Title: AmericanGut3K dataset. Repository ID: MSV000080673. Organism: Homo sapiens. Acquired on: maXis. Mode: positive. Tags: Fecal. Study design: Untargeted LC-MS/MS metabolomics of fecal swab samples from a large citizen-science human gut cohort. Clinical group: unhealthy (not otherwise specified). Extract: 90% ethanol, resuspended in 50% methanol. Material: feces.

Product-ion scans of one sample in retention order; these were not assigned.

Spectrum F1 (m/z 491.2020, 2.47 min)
mass/charge:
108.0000,120.0793,143.1212,183.0779,198.1128,230.1385,260.0950,264.1176,291.1714,309.1778,328.2390,406.2335,407.1629,408.1575,437.1671,455.1416,455.1852,456.1853,473.1969,474.1812,474.2143,491.1995
intensity:
108,154,125,117,188,130,128,189,101,115,96,101,754,107,161,140,999,238,828,186,135,477

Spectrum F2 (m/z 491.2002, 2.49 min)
mass/charge:
120.0787,144.0788,198.0919,212.1280,230.1356,248.1505,264.1239,329.1437,371.1909,407.1577,408.1679,437.1737,454.2567,455.1299,455.1808,456.1803,457.1951,472.2644,473.1908,474.1928,489.1292,491.2011
intensity:
163,81,155,107,146,101,338,152,83,413,74,82,88,73,999,207,79,113,389,238,82,552

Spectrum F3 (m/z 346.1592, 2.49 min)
mass/charge:
89.0587,90.0617,133.0847,134.0879,177.1102,178.1163,187.0681,189.1229,221.1385,239.1477,283.1679,309.1883,327.2000,328.2036,329.2044,344.2292
intensity:
484,30,461,42,181,27,24,27,36,29,43,34,999,415,36,83

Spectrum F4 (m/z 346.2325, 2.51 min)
mass/charge:
89.0586,133.0844,134.0877,177.1102,178.1127,221.1373,239.1474,283.1740,327.2000,328.2033,329.2048,344.2287
intensity:
399,424,38,211,24,49,24,35,999,245,53,59

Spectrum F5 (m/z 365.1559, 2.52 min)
mass/charge:
305.1582,363.1610,365.1582
intensity:
98,999,321

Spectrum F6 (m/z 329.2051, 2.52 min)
mass/charge:
87.0424,89.0584,90.0623,133.0847,134.0878,135.0919,177.1109,178.1171,195.1236,221.1360,239.1483,283.1751,327.1996
intensity:
48,939,63,999,110,22,416,70,25,69,63,75,892

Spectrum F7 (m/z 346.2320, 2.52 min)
mass/charge:
89.0587,90.0626,133.0847,134.0884,177.1115,178.1150,221.1388,239.1488,283.1747,327.1999,328.2035,329.2054,344.2253
intensity:
411,37,469,52,181,29,56,36,33,999,313,59,50

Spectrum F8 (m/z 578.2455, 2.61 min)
mass/charge:
130.0698,165.0592,182.9803,196.0597,210.0891,240.0915,252.0959,258.1106,267.1114,268.0891,277.0954,285.1115,303.1338,409.1484,416.1887,494.1973,495.2050,524.2101,542.2286,543.2128,560.2341,578.2455
intensity:
227,214,156,321,214,282,156,188,182,169,156,230,344,195,169,230,217,221,425,195,824,999

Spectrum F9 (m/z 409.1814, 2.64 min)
mass/charge:
323.2011,349.1833,371.2119,389.2285,407.1886,409.1837
intensity:
24,96,30,27,999,758

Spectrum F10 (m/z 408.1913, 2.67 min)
mass/charge:
323.1951,349.1818,350.1829,351.1868,371.2144,408.1913
intensity:
31,608,73,26,38,999

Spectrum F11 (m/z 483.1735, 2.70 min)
mass/charge:
106.0642,107.0659,128.0512,132.0796,147.0897,160.0418,174.0565,175.0858,189.0665,191.0834,220.1080,248.1005,261.1040,264.0985,279.1146,307.1095,324.1364,325.1390,326.1334,350.1172,438.1803,483.1717
intensity:
276,50,137,64,94,145,281,103,101,133,87,146,51,67,79,213,999,160,61,180,159,183

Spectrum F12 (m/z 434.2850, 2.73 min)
mass/charge:
89.0586,90.0621,133.0845,134.0882,177.1106,221.1375,227.1032,265.1628,309.1892,327.2007,371.2260,415.2529,416.2565,417.2581,432.2795
intensity:
355,23,376,25,200,61,25,26,22,33,35,999,201,56,327

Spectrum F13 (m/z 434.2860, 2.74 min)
mass/charge:
89.0585,133.0848,134.0881,177.1106,221.1372,227.1024,265.1618,309.1901,327.1995,371.2278,415.2532,416.2567,417.2601,432.2800
intensity:
364,394,29,209,60,54,27,20,27,32,999,194,51,314

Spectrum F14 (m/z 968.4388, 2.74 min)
mass/charge:
106.0630,117.0998,174.0586,175.0856,248.1373,250.0932,262.0895,276.1344,279.1118,292.1309,307.1069,324.1373,325.1465,350.1181,416.2532,438.2164,448.2048,466.2083,482.1967,554.1920,555.1951,556.1944
intensity:
54,45,105,49,89,38,35,105,40,43,65,473,81,98,36,60,47,96,39,999,348,82

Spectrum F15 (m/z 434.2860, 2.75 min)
mass/charge:
89.0587,90.0617,133.0847,134.0878,177.1105,221.1370,227.1029,265.1630,327.2008,371.2266,415.2531,416.2571,417.2591,432.2797
intensity:
407,21,398,31,208,64,39,27,32,30,999,218,42,309

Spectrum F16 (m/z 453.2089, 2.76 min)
mass/charge:
393.2090,394.2119,451.2141,453.2098
intensity:
111,23,999,203

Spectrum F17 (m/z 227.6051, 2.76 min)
mass/charge:
89.0005,117.0365,126.0434,139.0498,142.9973,145.0179,147.0415,148.0590,161.0625,163.0258,174.0689,181.0400,183.0748,186.9544,189.0430,205.0916,207.0510,208.0602,209.0551,225.8647
intensity:
46,70,49,127,39,214,37,38,449,289,76,45,408,66,431,999,372,92,35,43

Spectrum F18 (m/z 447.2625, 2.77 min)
mass/charge:
87.0428,89.0584,90.0613,103.0378,131.0702,133.0839,147.0646,175.0947,177.1102,191.0908,207.1212,221.1358,235.1173,265.1618,279.1390,383.2242,393.2088,411.2184,429.2316,430.2362,431.2378,447.2626
intensity:
83,252,20,474,82,276,94,63,188,92,22,62,94,22,42,47,162,43,999,251,44,139

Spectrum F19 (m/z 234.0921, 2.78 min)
mass/charge:
113.0372,125.0495,138.0328,139.0509,141.0841,147.0372,148.0566,160.0446,161.0638,181.1152,182.0579,183.0783,189.0382,189.1423,190.0645,196.0843,198.1244,204.0721,205.0916,215.1438,222.0814,234.0932
intensity:
57,45,142,165,47,101,63,56,344,63,57,96,54,59,50,61,66,129,210,52,47,999

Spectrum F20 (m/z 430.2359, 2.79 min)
mass/charge:
87.0422,89.0587,103.0375,131.0699,133.0844,134.0889,147.0626,175.0934,177.1107,191.0881,221.1373,265.1615,309.1873,327.1992,371.2317,415.2529,416.2563,430.2340
intensity:
66,444,139,34,455,27,42,36,248,25,87,45,30,39,38,999,128,22

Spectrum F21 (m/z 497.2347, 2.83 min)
mass/charge:
87.0442,116.0735,130.0684,136.0742,151.9706,155.0700,198.0071,211.0570,215.8890,230.0751,249.1159,261.1289,305.1315,305.1930,366.1965,433.7047,458.9904,461.5609,462.1277,482.8014,495.2432,497.2353
intensity:
6,6,6,8,6,6,6,6,6,7,22,7,6,6,7,6,7,6,6,6,50,999

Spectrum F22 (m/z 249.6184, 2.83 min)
mass/charge:
100.9915,139.0496,145.0160,148.0561,161.0637,163.0255,174.0714,181.0357,183.0771,189.0428,196.0857,205.0367,205.0887,207.0527,208.0582,218.0945,227.1034,233.0678,234.0705
intensity:
28,43,127,34,265,151,88,41,253,183,78,29,283,276,41,41,999,288,49

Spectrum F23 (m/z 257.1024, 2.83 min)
mass/charge:
89.0586,116.9606,132.9479,138.0321,146.0422,147.0384,148.0395,152.0453,160.0441,179.0019,182.0587,204.0701,205.0160,205.0700,205.0916,208.0947,230.2542,235.0897,247.0557,248.0351,249.0401,257.1030
intensity:
56,48,43,140,34,320,46,43,259,55,155,141,236,37,46,33,39,116,33,52,126,999

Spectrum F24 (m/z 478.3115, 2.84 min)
mass/charge:
87.0428,89.0586,131.0694,133.0845,134.0877,177.1108,178.1136,221.1370,249.1159,265.1642,309.1883,371.2267,415.2533,459.2795,460.2827,461.2860,476.3059,478.3135
intensity:
25,444,21,461,28,252,22,65,64,50,20,27,36,999,228,53,510,32

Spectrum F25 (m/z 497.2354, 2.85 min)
mass/charge:
437.2343,438.2383,495.2407,497.2367
intensity:
147,30,999,281

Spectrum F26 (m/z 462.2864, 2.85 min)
mass/charge:
87.0423,89.0585,90.0615,131.0686,133.0847,134.0877,135.0895,175.0943,177.1109,178.1137,221.1367,222.1409,239.1467,265.1630,266.1652,309.1909,371.2253,372.2326,415.2563,416.2520,459.2797,460.2830
intensity:
50,999,86,29,969,158,21,24,486,104,105,35,28,53,21,25,34,25,45,24,413,382

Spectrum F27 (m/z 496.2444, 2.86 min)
mass/charge:
437.2354,438.2399,496.2444
intensity:
455,73,999

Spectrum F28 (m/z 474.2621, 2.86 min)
mass/charge:
87.0429,89.0584,103.0379,131.0681,133.0844,134.0875,147.0632,175.0950,177.1106,221.1364,265.1626,309.1896,371.2267,415.2524,459.2794,460.2826
intensity:
29,368,100,25,404,24,24,21,196,60,46,27,26,27,999,123

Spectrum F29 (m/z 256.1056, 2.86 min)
mass/charge:
126.0411,130.0432,138.0303,146.0388,152.0540,155.0471,158.9803,159.0397,160.9904,161.0615,168.0523,179.0037,182.0578,183.0763,189.0439,203.0712,205.0154,205.0886,206.0905,227.1065,234.0896,256.1066
intensity:
30,31,39,64,78,31,36,44,36,93,29,29,30,130,73,61,74,121,32,107,28,999

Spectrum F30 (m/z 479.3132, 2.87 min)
mass/charge:
87.0428,89.0585,90.0621,133.0847,134.0877,177.1114,178.1135,221.1369,265.1646,309.1915,353.2135,371.2271,415.2507,459.2800,460.2841,461.2823,476.3053,477.3102
intensity:
30,531,27,542,55,303,44,76,27,31,21,22,42,999,405,77,498,204

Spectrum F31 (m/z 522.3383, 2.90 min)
mass/charge:
87.0431,89.0585,131.0691,133.0847,134.0881,177.1109,221.1370,265.1641,309.1903,353.2161,459.2796,503.3059,504.3086,505.3110,520.3322,522.3369
intensity:
21,310,25,366,24,191,72,44,34,23,25,994,214,51,999,47

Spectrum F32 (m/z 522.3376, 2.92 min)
mass/charge:
87.0429,89.0585,131.0683,133.0846,134.0877,177.1106,221.1377,265.1635,271.1292,309.1894,353.2152,415.2541,459.2782,503.3062,504.3086,505.3127,520.3323,522.3376
intensity:
28,405,25,454,23,217,68,50,77,33,23,22,30,999,214,47,901,50

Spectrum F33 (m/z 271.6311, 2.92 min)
mass/charge:
89.0586,139.0501,145.0153,161.0632,163.0261,174.0740,181.0373,183.0762,189.0416,196.0872,205.0361,205.0912,207.0516,215.0604,218.0967,227.1032,233.0679,249.1163,250.1189,251.0812,252.0882,259.0819
intensity:
61,92,225,294,394,72,72,264,304,216,52,162,428,50,63,555,606,999,78,446,61,91

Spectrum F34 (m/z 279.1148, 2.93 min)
mass/charge:
89.0574,116.9630,120.0787,138.0316,147.0382,148.0356,160.0457,160.9872,168.0572,174.0721,178.9976,182.0554,196.0847,204.0698,205.0139,247.0252,248.0325,249.0363,257.1001,258.1047,263.0515,279.1154
intensity:
65,70,67,193,241,63,331,75,42,46,174,269,51,163,104,43,52,129,78,45,40,999

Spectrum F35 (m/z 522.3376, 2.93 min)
mass/charge:
87.0429,89.0584,133.0845,134.0881,177.1106,221.1371,265.1627,271.1290,309.1892,415.2538,459.2800,503.3055,504.3089,505.3112,520.3320,522.3380
intensity:
24,333,369,26,192,72,52,36,31,23,30,999,226,50,952,49

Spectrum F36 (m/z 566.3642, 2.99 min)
mass/charge:
89.0586,133.0846,177.1107,221.1368,265.1626,293.1421,309.1901,503.3051,547.3321,548.3351,549.3383,564.3590,566.3655
intensity:
222,269,138,51,32,20,24,21,648,169,35,999,57

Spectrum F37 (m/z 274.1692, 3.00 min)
mass/charge:
80.0538,87.0432,89.0584,90.0636,102.0669,111.0717,116.0743,124.0771,125.0824,133.0844,135.1028,144.0026,146.0906,155.0946,159.0852,164.1003,169.1272,177.1105,221.1346,248.1342,254.0179,274.1662
intensity:
204,88,873,74,298,169,52,122,46,999,46,51,60,120,47,46,46,300,164,52,51,60

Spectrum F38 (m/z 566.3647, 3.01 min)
mass/charge:
87.0426,89.0586,131.0690,133.0845,134.0880,177.1107,221.1369,265.1628,293.1422,309.1888,547.3321,548.3355,549.3359,564.3589,566.3649
intensity:
22,281,21,319,23,149,46,28,23,21,655,157,31,999,53

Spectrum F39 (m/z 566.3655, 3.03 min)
mass/charge:
87.0429,89.0589,133.0848,177.1108,221.1368,265.1631,547.3323,548.3350,549.3380,564.3589,566.3666
intensity:
25,277,299,129,44,23,635,154,37,999,56

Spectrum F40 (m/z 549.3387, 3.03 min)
mass/charge:
87.0427,89.0586,90.0616,131.0690,133.0847,134.0880,175.0957,177.1104,178.1146,219.1212,221.1366,265.1635,283.1732,309.1909,327.1989,353.2158,397.2418,415.2523,459.2817,503.3042,547.3318,549.3383
intensity:
65,712,28,54,938,65,58,514,42,22,203,107,38,67,30,60,23,30,33,64,999,62

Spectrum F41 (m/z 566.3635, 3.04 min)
mass/charge:
87.0429,89.0588,133.0847,177.1106,221.1376,265.1646,547.3328,548.3355,549.3361,564.3583,566.3647
intensity:
26,266,323,148,35,23,683,164,34,999,72

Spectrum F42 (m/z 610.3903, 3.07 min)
mass/charge:
87.0431,89.0585,133.0844,134.0882,177.1106,221.1369,591.3585,592.3622,593.3632,608.3848,610.3903
intensity:
23,227,252,20,116,31,443,124,28,999,63

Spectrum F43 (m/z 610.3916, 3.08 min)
mass/charge:
89.0585,133.0847,177.1109,221.1381,591.3589,592.3621,593.3640,608.3851,610.3899
intensity:
190,217,99,32,461,127,27,999,65

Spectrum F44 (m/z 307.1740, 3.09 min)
mass/charge:
89.0586,90.0620,133.0844,134.0863,136.0738,138.0932,144.0742,164.0681,166.0864,173.0601,177.1126,182.0779,188.1011,210.1172,217.0856,219.0717,221.1404,222.1412,241.1568,265.1671,283.1778,305.1517
intensity:
999,82,584,117,59,66,611,250,413,52,168,100,222,108,57,77,80,71,52,100,71,151

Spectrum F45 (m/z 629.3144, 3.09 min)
mass/charge:
87.0452,89.0593,125.0586,217.0805,231.0733,260.0994,294.1481,305.1461,315.1538,323.1362,373.1181,436.0963,569.3143,569.3813,570.3162,622.0140,627.2446,627.3179,629.3138
intensity:
10,15,8,5,6,5,10,5,16,10,5,6,41,5,8,7,9,201,999

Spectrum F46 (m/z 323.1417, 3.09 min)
mass/charge:
89.0589,138.0276,145.0019,147.0340,160.0453,160.9862,161.0473,166.0827,176.9879,177.0473,178.9981,182.0576,183.0571,203.0722,204.0725,205.0152,226.0832,235.0904,248.0902,249.0391,257.0999,323.1424
intensity:
422,205,111,217,885,179,105,164,193,319,231,492,161,114,437,278,234,170,272,390,117,999

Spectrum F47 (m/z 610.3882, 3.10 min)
mass/charge:
87.0429,89.0586,133.0846,134.0874,177.1108,221.1368,591.3589,592.3634,593.3613,608.3856,610.3893
intensity:
27,261,266,20,111,27,453,124,30,999,61

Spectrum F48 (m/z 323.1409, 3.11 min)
mass/charge:
89.0588,147.0360,160.0406,161.0634,163.0266,168.0506,177.0459,181.0602,196.0842,203.0671,204.0692,205.0429,222.0241,225.0877,227.1007,231.0232,233.0676,235.0871,249.1173,251.0789,321.0969,323.1402
intensity:
558,207,365,351,268,690,426,260,177,271,626,181,181,354,230,260,234,441,256,332,192,999

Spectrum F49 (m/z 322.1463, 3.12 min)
mass/charge:
132.0404,133.0190,146.0407,147.0395,151.0325,159.0488,160.0451,160.9893,163.0272,168.0522,174.0720,181.0593,182.0572,183.0784,203.0802,205.0229,218.0930,225.0852,227.0977,233.0713,249.1207,322.1467
intensity:
49,69,51,70,51,127,59,51,49,178,82,85,66,80,98,63,56,124,66,76,76,999

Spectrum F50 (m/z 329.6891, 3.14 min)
mass/charge:
87.0423,89.0584,90.0622,108.0729,122.0611,133.0845,134.0847,135.1017,144.0760,166.0888,173.0785,175.0925,177.1100,178.1153,188.1019,210.1149,221.1362,232.1257,283.1765,287.1426,309.1902,329.6896
intensity:
28,999,88,36,35,664,50,38,662,597,43,42,301,40,355,93,126,46,38,54,41,42

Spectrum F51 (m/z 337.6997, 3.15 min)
mass/charge:
89.0588,133.0844,144.0750,145.0182,161.0657,163.0261,166.0882,177.1120,188.1025,189.0419,207.0522,210.1164,218.0990,232.1299,233.0684,251.0794,277.0904,315.1547,315.6585,321.1190,329.1870,329.6873
intensity:
999,769,524,137,205,275,342,274,598,217,309,122,127,163,333,284,233,634,246,136,400,196

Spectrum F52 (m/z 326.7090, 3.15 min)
mass/charge:
80.0533,89.0584,90.0617,102.0667,107.0692,124.0777,133.0839,134.0895,144.0753,146.0945,155.0983,164.0680,166.0896,177.1114,178.1161,182.0810,188.1029,199.1263,221.1355,283.1726,307.1764,318.1937
intensity:
115,999,67,70,43,153,874,49,269,105,224,40,198,370,45,51,156,43,185,40,37,77

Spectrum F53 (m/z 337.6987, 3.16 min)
mass/charge:
89.0584,133.0843,144.0762,145.0162,161.0636,163.0257,166.0890,174.0747,177.1109,188.1038,189.0423,205.0920,207.0543,210.1132,233.0686,251.0784,262.1219,277.0957,293.1408,315.1549,329.1883,329.6909
intensity:
999,451,399,179,152,205,471,192,192,322,396,155,224,189,390,372,212,318,226,537,300,161

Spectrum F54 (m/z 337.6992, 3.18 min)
mass/charge:
89.0581,103.0380,133.0850,144.0744,163.0258,166.0885,177.1115,188.1022,189.0409,195.0914,207.0519,218.0980,227.1044,232.1274,233.0684,251.0786,277.0961,293.1447,315.1575,321.1221,329.1848,329.6908
intensity:
999,208,787,569,174,982,275,454,267,215,208,236,168,248,284,277,370,160,290,193,335,217

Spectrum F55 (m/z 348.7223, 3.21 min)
mass/charge:
80.0537,87.0427,89.0584,102.0667,111.0703,124.0791,133.0849,134.0889,144.0754,146.0918,155.0976,166.0891,177.1111,188.1014,199.1268,210.1133,221.1392,243.1494,265.1644,340.2101,340.7152,347.1675
intensity:
123,99,999,150,29,74,869,35,134,63,261,131,494,71,133,31,163,33,29,110,41,139

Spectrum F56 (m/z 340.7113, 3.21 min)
mass/charge:
80.0539,87.0424,89.0586,90.0614,102.0663,111.0713,124.0793,131.0688,133.0846,134.0879,146.0928,155.0982,164.1039,168.1046,177.1107,178.1139,199.1229,221.1364
intensity:
181,49,999,68,245,51,186,37,895,57,131,263,36,42,433,46,80,110

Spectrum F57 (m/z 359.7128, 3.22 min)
mass/charge:
87.0424,89.0582,133.0841,144.0754,166.0894,177.1108,188.1032,189.0422,196.0831,199.1238,207.0526,210.1142,221.1369,232.1302,233.0691,240.1116,254.1409,262.1241,277.0939,351.2007,351.7032,352.1992
intensity:
65,999,746,390,867,375,411,94,61,71,132,398,152,127,111,77,106,118,95,381,152,65

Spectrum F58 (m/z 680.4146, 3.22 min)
mass/charge:
87.0424,89.0584,90.0627,131.0692,133.0848,134.0888,175.0962,177.1105,219.1179,221.1358,265.1632,283.1718,309.1878,353.2182,371.2234,397.2420,415.2531,441.2691,485.2942,591.3615,635.3900,680.4130
intensity:
107,760,38,79,999,55,75,613,33,229,117,25,69,62,31,91,24,46,38,46,48,541

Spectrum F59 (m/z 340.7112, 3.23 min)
mass/charge:
80.0538,87.0435,89.0584,90.0610,102.0661,111.0721,124.0788,133.0846,134.0883,146.0933,155.0983,164.1038,168.1044,175.0949,177.1110,178.1145,199.1257,221.1364,265.1599
intensity:
169,44,999,39,261,69,164,848,52,94,297,22,27,20,369,23,68,67,30

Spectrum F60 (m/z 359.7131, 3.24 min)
mass/charge:
89.0587,103.0370,133.0847,144.0763,151.0633,166.0894,177.1101,188.1023,195.0931,210.1154,218.1007,221.1380,232.1279,233.0652,240.1066,254.1426,277.0943,315.1597,329.1867,337.1696,351.2006,351.7004
intensity:
999,157,669,493,78,672,274,421,92,248,119,145,179,75,93,166,70,89,76,127,338,85

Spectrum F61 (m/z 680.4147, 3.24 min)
mass/charge:
87.0440,89.0582,90.0618,103.0378,131.0672,133.0843,134.0873,159.1020,175.0961,177.1103,219.1195,221.1365,265.1635,309.1926,327.1989,353.2150,397.2443,441.2681,529.3251,591.3631,635.3818,680.4131
intensity:
92,877,44,38,55,999,34,32,58,498,38,127,125,72,52,89,78,61,37,38,73,604

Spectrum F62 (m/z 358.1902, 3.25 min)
mass/charge:
87.0417,89.0575,103.0374,133.0836,144.0754,151.0656,155.0934,166.0892,177.1104,188.1014,195.0919,199.1243,210.1132,221.1375,232.1277,251.0820,254.1451,337.1703,340.2090,340.7112,351.1988,358.1867
intensity:
67,999,271,443,399,69,80,420,370,482,61,149,235,199,102,65,93,129,233,155,473,77

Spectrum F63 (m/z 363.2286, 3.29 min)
mass/charge:
80.0545,87.0420,89.0586,90.0606,102.0665,111.0707,124.0795,131.0699,133.0843,134.0890,146.0927,155.0976,164.1033,168.1075,175.0927,177.1106,178.1109,199.1244,221.1370,243.1506,265.1620
intensity:
155,28,999,55,294,55,250,35,929,57,163,300,37,30,21,453,26,79,78,23,23
